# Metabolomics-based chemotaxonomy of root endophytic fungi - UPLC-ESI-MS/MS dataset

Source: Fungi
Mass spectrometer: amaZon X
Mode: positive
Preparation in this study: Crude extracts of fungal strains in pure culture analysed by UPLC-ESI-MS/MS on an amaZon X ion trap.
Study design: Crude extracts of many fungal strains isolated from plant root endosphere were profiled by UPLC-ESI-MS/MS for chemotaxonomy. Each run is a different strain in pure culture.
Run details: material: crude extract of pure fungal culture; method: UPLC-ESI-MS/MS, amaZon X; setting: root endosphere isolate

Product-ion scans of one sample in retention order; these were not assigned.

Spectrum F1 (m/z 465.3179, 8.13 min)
255.0960=4%
266.9740=6%
279.1473=3%
296.1441=3%
406.2511=3%
407.2053=100%
408.1772=19%
409.2554=3%
445.0704=4%
446.2074=6%
447.2578=29%
447.9973=5%
448.2563=7%
449.1368=4%

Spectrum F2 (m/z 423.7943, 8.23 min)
267.0957=39%
281.1125=20%
283.1560=32%
285.1794=26%
309.1277=24%
323.1839=22%
351.1672=21%
389.2783=32%
393.2114=22%
395.2741=28%
404.2114=33%
405.2440=94%
406.2383=32%
407.2513=100%

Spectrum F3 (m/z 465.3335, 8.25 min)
319.1411=16%
364.1517=19%
377.2032=20%
405.2743=24%
406.1415=20%
407.1653=73%
427.2353=18%
428.2799=24%
445.2293=24%
445.9680=26%
446.2144=48%
447.2555=100%
448.1198=57%
449.2091=19%

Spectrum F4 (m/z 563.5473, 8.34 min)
185.1035=2%
253.1139=2%
313.3073=2%
365.3053=4%
382.7775=2%
383.3177=65%
384.2894=22%
385.2498=2%
401.3004=100%
402.2961=27%
403.3215=6%
518.2061=2%
545.1569=17%
546.1515=4%

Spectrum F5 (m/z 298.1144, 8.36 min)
111.1489=9%
165.1429=11%
179.1719=19%
180.0711=14%
189.1811=9%
193.1570=9%
245.2191=64%
261.2034=9%
263.2015=100%
264.2167=12%
278.2510=13%
279.1963=57%
280.2267=51%
281.1667=20%

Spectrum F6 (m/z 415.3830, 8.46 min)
115.1232=3%
117.0923=3%
119.1154=100%
120.1289=12%
127.0442=6%
133.0798=19%
151.0485=5%
247.0359=5%
259.0570=3%
277.0590=17%
279.0293=6%
295.0566=41%
397.1558=16%
398.1579=4%

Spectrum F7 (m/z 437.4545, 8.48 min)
189.0432=4%
243.1363=4%
281.1472=8%
282.1286=3%
283.1017=5%
301.9357=5%
303.0981=100%
304.0863=14%
305.1355=5%
377.0957=6%
391.1587=7%
401.1828=6%
407.1413=11%
419.1400=14%

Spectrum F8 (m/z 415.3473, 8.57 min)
117.0903=7%
119.1157=100%
120.1133=9%
127.0517=7%
133.0788=17%
145.1333=3%
151.0571=4%
247.0552=7%
258.9985=4%
277.0354=14%
279.1039=11%
295.0336=49%
397.1055=22%
398.2501=5%

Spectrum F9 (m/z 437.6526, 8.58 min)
189.1231=11%
229.1035=12%
265.1556=9%
267.1423=19%
281.1229=31%
282.0591=14%
283.1050=33%
284.1169=16%
303.0740=77%
393.2313=25%
401.1909=10%
403.2494=19%
419.1846=61%
421.2211=100%

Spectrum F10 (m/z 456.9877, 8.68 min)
240.2406=75%
241.2108=11%
285.1520=3%
343.2546=57%
344.2819=13%
393.2033=3%
403.2627=4%
419.2561=3%
421.2463=24%
422.2255=7%
437.2762=16%
438.2664=7%
439.2347=100%
440.1971=18%

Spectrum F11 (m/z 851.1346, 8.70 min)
398.2927=8%
399.3025=3%
437.1517=100%
577.3970=3%
652.1277=3%
706.3346=32%
707.3659=13%
813.2831=3%
830.3518=7%
831.3214=14%
832.2001=7%
832.4446=5%
833.2634=6%
849.2914=3%

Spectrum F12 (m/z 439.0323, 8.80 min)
161.0988=24%
229.1469=8%
279.2072=8%
283.1581=15%
284.1559=8%
285.1296=22%
303.0756=33%
393.2627=11%
403.2375=20%
419.2188=29%
420.2440=11%
421.2238=100%
422.2257=36%
437.1741=8%

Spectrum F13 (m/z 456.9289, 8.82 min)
225.1218=4%
240.2511=14%
343.2410=9%
363.1739=6%
376.2006=4%
403.1751=6%
411.2629=7%
419.2283=6%
421.2368=39%
422.2165=11%
437.2150=34%
438.1701=14%
439.2320=100%
440.2530=27%

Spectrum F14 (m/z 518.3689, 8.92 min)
184.0451=100%
185.1064=5%
328.9829=2%
361.0490=1%
472.8325=1%
474.6786=2%
482.2526=2%
492.7119=2%
499.0660=3%
499.3080=1%
500.2762=88%
501.2025=20%
502.3225=6%
508.2951=1%

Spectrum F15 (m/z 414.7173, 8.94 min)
119.0938=100%
133.0715=15%
151.0803=32%
165.0893=43%
167.0313=31%
183.1361=19%
225.0198=19%
229.1377=15%
251.0723=36%
277.0061=19%
279.0400=17%
295.0129=58%
395.2502=30%
397.1999=31%

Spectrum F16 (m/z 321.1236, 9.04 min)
119.1194=6%
123.1116=8%
167.1257=6%
177.1592=5%
179.1492=100%
180.1604=15%
187.1172=5%
191.1432=5%
205.1535=6%
261.2038=10%
265.1179=18%
285.2017=6%
303.2183=42%
304.1787=7%

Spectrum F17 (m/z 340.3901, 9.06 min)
155.1255=47%
156.1462=4%
186.1912=27%
187.1250=4%
200.1442=5%
277.1377=4%
303.0756=7%
303.2468=3%
304.2393=3%
306.1779=3%
320.1828=9%
321.2153=100%
322.2411=16%
322.9601=2%

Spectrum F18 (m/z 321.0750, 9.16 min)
109.0819=9%
123.1198=10%
161.1064=9%
179.1457=100%
193.1349=12%
261.1516=12%
263.1289=14%
265.1684=37%
277.1615=15%
290.0678=17%
291.1448=12%
301.1562=24%
302.1622=11%
303.2311=55%

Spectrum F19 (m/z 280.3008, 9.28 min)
109.1201=6%
121.1595=6%
123.1382=5%
135.1305=9%
149.1664=11%
151.1744=6%
161.1136=12%
165.1481=8%
175.1085=8%
189.0879=7%
245.1813=80%
246.2113=17%
263.2008=100%
264.1978=22%

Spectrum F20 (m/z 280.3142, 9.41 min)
133.1317=8%
135.1471=10%
149.1289=11%
161.1409=7%
163.1176=7%
165.1734=8%
175.1622=8%
179.1421=7%
180.0600=6%
189.1949=9%
245.1910=87%
246.1956=11%
263.2003=100%
264.1687=13%

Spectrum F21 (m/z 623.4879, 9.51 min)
295.1013=8%
351.1347=9%
369.1359=43%
423.1915=100%
424.1675=24%
441.2214=24%
477.2562=32%
478.1565=9%
495.2030=65%
496.0624=9%
551.1571=96%
552.1951=22%
569.1418=62%
570.1789=25%

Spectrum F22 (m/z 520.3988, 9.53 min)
184.0406=100%
185.0231=6%
317.2407=2%
378.1209=2%
441.9604=2%
462.1840=2%
476.0058=2%
486.1966=3%
492.8656=2%
501.2263=4%
501.7069=2%
502.2870=95%
503.2568=21%
504.2112=4%

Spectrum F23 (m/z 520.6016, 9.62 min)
184.0698=26%
185.0429=1%
502.2976=100%
503.2750=28%
504.3593=5%

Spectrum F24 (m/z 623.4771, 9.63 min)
369.1208=4%
423.1954=8%
424.2356=3%
441.1823=2%
477.1714=4%
495.2681=4%
551.1542=7%
569.1820=5%
576.1575=6%
578.2017=2%
604.3401=3%
605.0736=3%
606.1740=3%
621.3369=100%

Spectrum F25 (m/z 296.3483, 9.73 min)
109.1378=2%
123.1659=3%
133.0941=2%
170.1122=4%
173.1735=2%
221.0870=2%
233.2631=2%
243.1708=12%
244.2166=2%
261.1860=18%
262.2347=3%
278.2969=7%
279.2085=100%
280.1781=19%

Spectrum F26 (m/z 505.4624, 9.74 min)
255.1025=8%
299.1461=77%
300.1765=11%
323.0849=8%
349.1215=100%
350.0988=27%
351.1711=8%
445.2198=11%
486.0270=10%
486.2284=11%
486.9969=10%
487.2811=10%
488.1998=22%
489.1446=10%

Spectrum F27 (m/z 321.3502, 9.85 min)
121.1286=8%
123.1317=20%
149.1434=6%
167.1809=9%
179.1427=100%
180.1480=9%
205.1307=6%
247.1591=6%
253.1549=11%
261.2227=14%
265.1526=75%
266.1730=15%
303.2065=72%
304.2003=13%

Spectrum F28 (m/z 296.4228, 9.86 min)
121.1184=7%
151.0533=3%
161.1659=3%
205.0728=3%
233.2816=7%
241.2287=4%
243.1440=17%
244.3014=4%
261.2099=20%
263.1415=7%
277.2262=26%
278.2123=12%
279.1713=100%
280.1772=16%

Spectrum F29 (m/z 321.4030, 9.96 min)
121.1245=11%
123.1005=15%
167.1429=10%
179.1521=100%
180.1292=11%
205.1604=14%
215.1255=12%
235.1333=11%
261.1929=19%
265.1290=95%
275.2385=12%
285.2885=12%
303.2306=79%
304.1732=16%

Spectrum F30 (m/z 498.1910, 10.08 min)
184.0673=26%
185.0754=2%
236.1559=9%
453.2110=1%
456.3268=1%
462.1004=2%
465.5535=2%
476.8041=1%
478.2937=100%
479.2918=34%
480.3190=97%
481.2991=37%
482.2434=7%
488.5274=2%

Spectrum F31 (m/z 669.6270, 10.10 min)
271.0684=36%
287.0651=53%
419.1655=47%
463.2020=49%
554.2493=37%
557.1322=51%
597.0848=34%
597.2855=55%
598.1592=61%
650.2731=51%
651.2988=100%
652.3828=76%
653.3108=45%
660.1879=41%

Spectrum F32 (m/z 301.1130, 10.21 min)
151.0529=4%
170.9867=22%
171.9720=3%
180.1468=4%
223.2092=3%
245.0290=100%
246.0293=13%
256.1781=3%
263.2006=3%
273.7404=3%
280.8522=3%
281.1371=13%
282.1615=5%
285.0547=4%

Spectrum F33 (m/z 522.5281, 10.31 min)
184.0516=26%
185.0556=2%
365.1862=1%
504.3205=100%
505.2978=26%
506.2751=5%
511.4787=1%

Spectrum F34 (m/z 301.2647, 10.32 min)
133.0836=9%
201.0556=11%
218.1472=10%
223.1404=15%
244.9768=45%
246.2258=11%
256.0533=9%
262.8656=11%
264.0980=27%
281.1743=13%
282.2064=8%
283.2610=12%
283.7119=13%
299.3354=100%

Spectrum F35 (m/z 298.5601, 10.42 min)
179.1149=28%
180.1402=46%
183.1468=22%
184.0531=26%
193.0845=53%
200.0533=26%
213.2096=26%
262.1469=22%
264.2095=26%
268.2093=21%
277.0217=27%
279.2339=38%
280.0970=100%
282.3030=23%

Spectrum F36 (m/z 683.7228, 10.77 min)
271.0921=23%
331.2473=18%
347.1250=14%
419.1852=26%
463.1788=19%
557.2103=43%
558.2079=17%
597.2183=79%
598.2401=42%
599.1776=19%
638.5650=15%
665.1992=16%
666.5782=100%
681.4794=13%

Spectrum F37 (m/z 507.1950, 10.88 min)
171.0224=13%
243.0757=26%
254.1949=16%
299.1443=21%
307.1489=15%
349.1540=46%
361.1977=41%
362.2037=12%
373.2103=11%
381.1538=100%
382.1367=19%
421.1987=24%
487.2520=14%
489.2440=25%

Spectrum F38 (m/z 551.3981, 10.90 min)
237.1099=19%
287.0581=24%
425.1726=100%
426.1554=21%
451.1832=19%
452.1117=23%
453.0486=48%
454.1436=21%
455.0856=18%
465.2218=92%
488.1532=18%
532.2749=18%
533.3131=46%
534.2491=32%

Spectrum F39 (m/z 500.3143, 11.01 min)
221.0391=2%
319.2183=1%
417.2448=1%
418.2443=4%
419.2491=100%
420.2006=21%
421.2108=39%
422.2007=13%
441.0571=2%
477.0825=1%
480.3279=3%
481.2654=3%
482.3636=17%
483.3263=5%

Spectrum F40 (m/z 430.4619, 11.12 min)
311.2750=100%
312.3004=21%
324.3375=8%
325.3953=3%
365.2000=3%
366.1749=5%
367.1912=4%
391.2801=2%
409.2099=3%
410.2405=4%
411.2608=10%
412.4126=4%
425.2017=25%
426.2593=12%

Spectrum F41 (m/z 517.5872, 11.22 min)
321.1670=21%
362.0030=45%
403.0276=29%
417.7381=24%
462.7118=22%
471.1041=34%
471.3681=21%
473.3481=28%
479.2171=19%
496.2976=25%
498.0862=28%
498.4247=41%
499.3134=100%
500.1920=59%

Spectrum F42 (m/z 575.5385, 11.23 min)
239.0787=4%
265.1514=1%
455.3228=100%
456.3099=20%
457.3224=2%
471.3166=2%
472.2079=1%
487.1800=2%
495.2546=24%
496.3404=5%

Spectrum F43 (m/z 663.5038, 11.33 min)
343.2372=2%
499.3403=1%
543.3610=100%
544.3292=42%
545.3011=7%
546.3448=1%
551.1573=1%
575.1428=1%
583.3195=3%
584.2888=2%
607.2681=2%
608.4356=2%
624.4625=1%

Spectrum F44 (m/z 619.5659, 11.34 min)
324.4012=2%
331.1105=2%
363.0684=1%
423.9314=2%
455.3275=1%
499.2894=100%
500.3436=28%
501.3500=7%
515.3451=4%
516.2121=1%
539.3038=19%
540.2780=7%
575.3990=1%
602.3586=2%

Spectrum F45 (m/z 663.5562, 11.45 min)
481.2038=6%
482.1474=3%
495.2640=4%
531.2830=4%
543.3387=100%
544.3315=44%
545.3398=9%
549.1911=4%
551.2040=16%
583.4144=5%
607.3087=29%
608.2302=8%
645.1232=6%
646.5740=4%

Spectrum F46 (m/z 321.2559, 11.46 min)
123.0668=10%
163.1770=6%
179.1205=81%
180.1413=11%
187.1417=12%
229.2148=6%
247.1268=6%
253.2390=13%
261.1512=21%
265.1631=100%
266.1672=11%
285.1263=12%
303.2282=53%
304.2178=12%

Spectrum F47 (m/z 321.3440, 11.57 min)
121.1463=7%
123.1157=15%
137.1092=7%
149.1268=9%
167.2075=9%
179.1290=100%
187.1572=14%
205.1423=8%
253.1664=11%
261.2305=20%
265.1360=66%
279.2447=8%
285.2236=7%
303.2041=76%

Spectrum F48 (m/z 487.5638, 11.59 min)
305.0800=76%
343.0362=22%
344.1005=19%
375.1838=39%
377.1560=49%
403.2342=16%
423.3350=16%
428.1134=32%
459.1580=16%
460.7206=19%
468.1277=33%
469.3110=33%
470.2794=100%
471.2938=25%

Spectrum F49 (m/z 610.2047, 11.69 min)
184.0111=2%
313.0406=2%
314.0574=3%
323.0539=2%
327.9876=3%
330.1062=10%
331.1307=2%
332.0864=100%
333.0703=14%
334.1440=2%
343.1307=2%
361.2128=26%
362.1703=6%
377.1357=5%

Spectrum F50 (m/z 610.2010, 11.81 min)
289.0994=2%
290.1144=3%
291.1346=2%
307.1251=13%
308.1512=3%
323.0807=2%
330.2113=2%
332.1288=6%
361.2177=100%
362.2307=24%
363.1218=2%
377.1883=7%
382.2218=4%
593.3440=2%

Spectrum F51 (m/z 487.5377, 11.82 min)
207.0344=25%
305.1674=30%
313.1198=25%
343.1949=37%
377.3397=30%
427.2047=44%
428.2192=31%
442.2085=29%
448.0175=100%
464.3949=28%
468.2937=46%
469.2505=31%
470.3142=43%
471.2010=53%

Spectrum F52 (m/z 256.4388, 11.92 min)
100.0972=40%
104.1163=20%
107.0724=25%
116.1523=100%
121.0817=45%
139.0755=23%
144.1220=34%
158.1209=20%
172.2004=72%
173.0531=19%
186.1883=81%
187.0934=34%
219.2217=26%
228.1468=21%

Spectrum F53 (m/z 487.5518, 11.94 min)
235.0587=23%
343.1694=100%
375.1053=22%
377.2166=21%
425.1507=19%
427.2402=37%
428.2569=43%
429.1489=20%
447.9291=25%
466.8664=19%
468.2397=27%
469.2601=70%
470.2566=41%
471.2950=21%

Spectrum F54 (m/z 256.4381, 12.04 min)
116.1258=8%
123.1434=4%
139.1102=6%
143.0377=5%
153.0866=4%
163.1606=4%
167.1097=4%
171.1463=13%
185.0443=4%
199.1173=4%
214.1645=4%
219.1802=34%
237.1883=100%
238.1603=16%

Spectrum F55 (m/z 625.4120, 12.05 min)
223.0779=2%
237.0722=6%
249.0715=2%
271.0912=12%
307.1513=3%
323.1070=27%
324.1042=6%
343.1844=15%
344.1432=2%
359.1694=3%
360.2018=2%
361.1815=10%
377.1887=100%
378.1996=20%

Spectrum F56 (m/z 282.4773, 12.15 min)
109.1402=12%
114.1335=8%
121.1307=8%
135.1182=14%
137.1664=8%
139.1049=8%
149.1131=12%
163.1660=14%
177.1446=11%
191.1682=9%
247.2379=94%
248.2170=22%
265.2116=100%
266.2129=9%

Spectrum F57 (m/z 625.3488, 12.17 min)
237.1157=4%
271.0504=11%
272.0676=2%
321.2182=3%
323.0922=56%
324.1229=7%
343.1685=11%
344.1263=3%
359.2868=2%
360.2473=3%
361.2090=15%
362.2587=3%
377.2078=100%
378.1883=20%

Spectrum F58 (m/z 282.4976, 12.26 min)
121.1035=9%
123.1384=7%
125.1361=7%
135.1107=14%
149.1400=20%
151.1027=7%
163.1725=12%
165.1776=7%
177.1151=9%
191.1547=10%
247.2270=92%
248.2360=12%
265.2198=100%
266.2245=16%

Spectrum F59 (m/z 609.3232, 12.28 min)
221.0775=2%
271.0729=3%
307.1483=24%
308.0891=3%
361.1916=100%
362.1875=19%
377.2298=1%

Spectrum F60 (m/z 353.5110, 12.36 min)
122.9907=24%
128.9905=25%
156.8657=23%
189.0536=35%
221.1155=44%
237.1785=34%
263.1885=44%
269.0863=32%
299.3033=68%
301.2726=45%
303.2716=33%
319.2905=100%
321.2053=40%
336.2523=95%

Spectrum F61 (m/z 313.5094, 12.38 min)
103.0999=29%
110.1344=95%
123.1553=54%
137.0322=31%
151.0833=26%
153.0847=42%
164.9526=72%
173.2092=43%
239.0801=61%
256.9282=20%
257.1856=92%
258.1782=100%
276.8716=39%
277.3085=29%

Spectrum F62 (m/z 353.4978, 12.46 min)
123.0746=7%
209.1204=12%
214.1154=7%
252.0218=4%
257.2376=4%
264.2719=5%
270.1485=6%
277.1791=6%
277.8967=7%
317.1467=7%
319.2940=5%
321.1512=6%
334.1505=100%
335.2537=10%

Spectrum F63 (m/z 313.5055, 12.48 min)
103.1237=21%
123.1547=29%
131.0549=13%
137.1591=48%
149.0546=12%
151.1173=18%
175.0995=12%
193.0536=13%
205.1364=16%
238.9522=26%
239.2036=42%
257.1863=100%
277.0272=15%
296.2188=14%

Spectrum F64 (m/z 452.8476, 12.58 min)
312.3609=100%
313.3532=19%

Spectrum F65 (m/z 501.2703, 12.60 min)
283.2665=100%
436.0489=46%
438.4595=58%
439.4249=42%
454.0200=46%
455.3704=40%
481.3308=61%
482.2906=86%
483.2914=67%
484.3362=48%
485.3482=32%
492.1362=55%
492.7426=32%
499.3582=48%

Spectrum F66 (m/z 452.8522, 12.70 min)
173.1180=2%
184.2129=6%
243.0397=1%
244.0753=3%
311.3692=2%
312.3572=100%
313.3430=19%
314.2835=2%
339.1729=3%
413.1180=1%
424.0843=1%
433.2496=2%
435.1779=1%
436.1232=1%

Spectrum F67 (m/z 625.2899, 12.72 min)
195.0688=38%
237.1050=40%
255.0472=40%
290.0945=14%
291.0806=32%
307.1016=59%
323.0920=18%
375.1783=26%
377.2095=62%
393.1108=22%
605.3129=14%
606.7684=15%
607.1950=100%
608.1554=25%

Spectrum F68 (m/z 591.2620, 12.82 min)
255.0287=24%
271.0665=78%
289.0894=14%
341.1736=22%
342.1238=5%
359.1743=100%
360.1816=33%
361.2073=18%
403.2157=6%
473.2547=5%
487.2258=5%
488.2368=5%
489.2813=6%
531.2505=8%

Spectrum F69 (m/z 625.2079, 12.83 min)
237.0555=33%
290.1719=6%
291.1195=23%
307.1130=55%
308.1356=8%
323.1186=100%
324.1421=14%
375.1750=10%
377.1554=82%
378.1434=11%
393.1814=9%
395.2034=6%
607.1403=19%
608.0822=8%

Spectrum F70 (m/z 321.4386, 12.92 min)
109.1231=5%
111.1515=6%
123.1109=10%
149.1290=9%
167.1816=8%
179.1038=38%
180.1673=8%
187.0880=6%
205.1727=11%
215.0602=6%
261.1771=6%
265.1366=21%
303.2371=100%
304.3587=10%

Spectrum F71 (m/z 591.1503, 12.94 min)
255.0684=7%
271.0540=100%
272.0530=9%
289.0994=18%
290.0826=6%
341.2072=7%
359.1804=37%
360.1653=32%
361.2299=12%
403.2867=9%
473.2704=7%
487.2030=9%
531.2191=5%
589.2731=4%

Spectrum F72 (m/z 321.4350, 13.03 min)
123.1411=26%
139.1463=14%
179.1451=96%
180.1213=18%
187.2042=13%
235.2001=15%
253.1761=16%
261.2293=18%
265.1614=93%
266.1711=22%
279.1349=12%
290.0800=26%
303.2182=100%
304.2161=24%

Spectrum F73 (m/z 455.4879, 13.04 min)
199.1788=13%
309.1252=18%
342.9910=15%
395.0240=18%
395.9748=19%
413.0939=100%
414.1348=23%
415.0088=20%
433.4977=36%
435.3143=21%
435.9490=17%
436.2441=14%
452.1943=21%
453.5116=19%

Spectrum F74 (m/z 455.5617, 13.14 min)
176.0215=59%
352.1784=28%
412.1855=34%
413.1770=88%
422.1465=26%
432.9675=55%
433.3181=25%
436.2178=38%
437.2093=42%
438.0335=31%
438.3762=30%
439.3042=67%
441.0539=32%
453.5135=100%

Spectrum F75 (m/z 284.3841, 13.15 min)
102.1276=11%
116.1180=4%
149.1604=7%
163.1540=4%
171.0899=3%
185.1383=6%
191.1176=4%
199.1667=8%
213.1301=8%
227.1337=7%
247.1837=39%
248.2141=8%
265.2096=100%
266.1893=11%

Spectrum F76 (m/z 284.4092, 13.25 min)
134.0679=8%
149.1533=5%
169.1487=6%
171.0429=5%
185.0939=16%
186.1608=6%
198.1902=8%
213.2012=6%
243.8613=5%
247.1458=24%
248.1916=9%
265.2455=100%
266.1886=18%
267.1808=7%

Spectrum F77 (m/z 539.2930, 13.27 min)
151.1116=48%
181.0219=80%
195.0062=93%
224.9914=63%
239.0151=41%
291.2065=100%
307.1795=96%
309.1974=33%
356.9503=30%
377.3096=36%
407.1973=30%
421.2440=44%
425.2028=28%
435.3092=52%

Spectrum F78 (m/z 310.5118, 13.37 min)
111.1046=9%
135.1330=10%
149.1326=11%
163.1748=12%
177.1256=14%
184.2019=7%
191.1766=14%
193.1966=5%
205.1764=6%
240.1585=6%
275.2732=100%
276.2494=14%
293.2744=90%
294.3030=14%

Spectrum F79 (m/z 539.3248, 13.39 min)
207.1182=4%
256.2526=75%
257.2861=12%
283.2531=9%
284.2717=13%
285.2758=4%
311.2631=100%
312.2720=15%
353.2655=4%
425.3346=5%
427.2832=5%
519.3005=4%
521.3723=5%
537.3021=5%

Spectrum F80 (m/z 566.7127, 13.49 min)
254.0904=4%
341.3161=71%
342.3629=16%
359.2581=4%
385.7842=12%
386.2497=6%
387.2093=100%
387.7035=58%
388.2092=59%
388.7104=17%
389.2293=9%
415.1656=6%
507.2070=6%
508.1604=4%

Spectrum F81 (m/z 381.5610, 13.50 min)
197.1470=24%
237.1157=31%
238.1425=4%
269.2056=4%
274.2731=91%
321.2406=23%
323.0842=67%
338.3657=100%
345.3029=27%
361.2405=17%
364.3322=54%
372.9901=9%

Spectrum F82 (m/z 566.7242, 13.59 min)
341.3252=71%
342.3161=13%
361.2012=5%
385.7285=11%
386.2332=7%
387.2368=100%
387.7280=35%
388.2203=48%
388.7038=18%
389.2294=9%
415.2123=7%
507.2127=8%
509.1854=5%
551.3354=32%

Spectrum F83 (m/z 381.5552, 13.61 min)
261.1465=16%
273.1785=21%
321.1722=62%
322.2828=21%
339.1697=100%
340.2482=21%
341.1284=23%
346.0233=18%
357.7510=18%
360.0228=14%
362.3348=56%
363.1584=19%
363.4224=15%
364.1107=14%

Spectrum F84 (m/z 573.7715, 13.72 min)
293.1637=51%
303.1260=45%
319.2508=58%
327.1466=51%
370.2525=52%
372.2308=81%
431.2455=79%
461.1443=49%
487.8779=50%
515.3108=59%
528.4348=46%
554.2457=45%
555.2891=100%
556.2800=56%

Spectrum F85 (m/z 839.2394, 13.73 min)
271.0692=58%
289.1498=14%
359.2646=21%
360.1932=23%
419.1578=14%
433.1732=14%
451.1099=34%
536.6776=18%
537.1418=100%
591.1736=42%
835.5389=31%
836.8840=19%
837.1899=18%
837.5275=14%

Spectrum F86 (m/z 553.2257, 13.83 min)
195.0474=43%
270.2305=38%
296.2917=40%
298.3319=29%
305.1279=40%
311.1918=54%
381.2373=100%
405.3364=30%
407.2043=56%
421.4090=40%
491.3537=45%
519.1445=35%
534.3676=73%
551.2294=74%

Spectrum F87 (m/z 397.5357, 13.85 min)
159.0397=36%
162.0529=32%
201.0596=41%
251.0807=41%
270.1780=34%
284.0224=38%
311.1106=33%
326.0645=31%
326.3719=31%
350.1692=46%
354.3275=73%
355.2199=51%
378.2501=100%
379.0565=33%

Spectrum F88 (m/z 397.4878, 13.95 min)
217.0929=39%
283.2400=28%
284.1790=23%
294.2021=51%
308.1462=33%
311.1158=21%
312.1072=31%
312.3836=37%
354.2590=23%
375.0130=24%
375.8840=29%
378.2470=49%
379.1949=100%
380.2590=47%

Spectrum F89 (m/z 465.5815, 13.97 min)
209.0521=18%
235.1420=24%
321.1562=45%
322.2036=20%
351.2141=57%
352.2256=28%
353.2596=100%
354.2925=29%
363.1701=23%
407.2579=22%
445.2700=22%
446.3122=30%
447.3508=40%
448.3611=18%

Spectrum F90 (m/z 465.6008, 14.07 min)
186.1154=3%
321.2397=3%
324.3029=3%
327.1157=6%
338.2032=8%
351.2047=46%
352.1798=12%
353.2278=100%
354.2528=23%
355.1890=4%
361.3656=4%
445.3347=3%
447.1471=4%
447.3390=4%

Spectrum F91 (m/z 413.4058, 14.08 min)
153.1480=2%
170.9589=10%
174.9575=2%
188.9805=18%
190.0494=4%
210.1158=2%
287.1468=2%
301.0856=100%
302.1108=17%
303.1747=9%
337.1781=5%
394.3018=3%
395.2843=4%
411.4449=3%
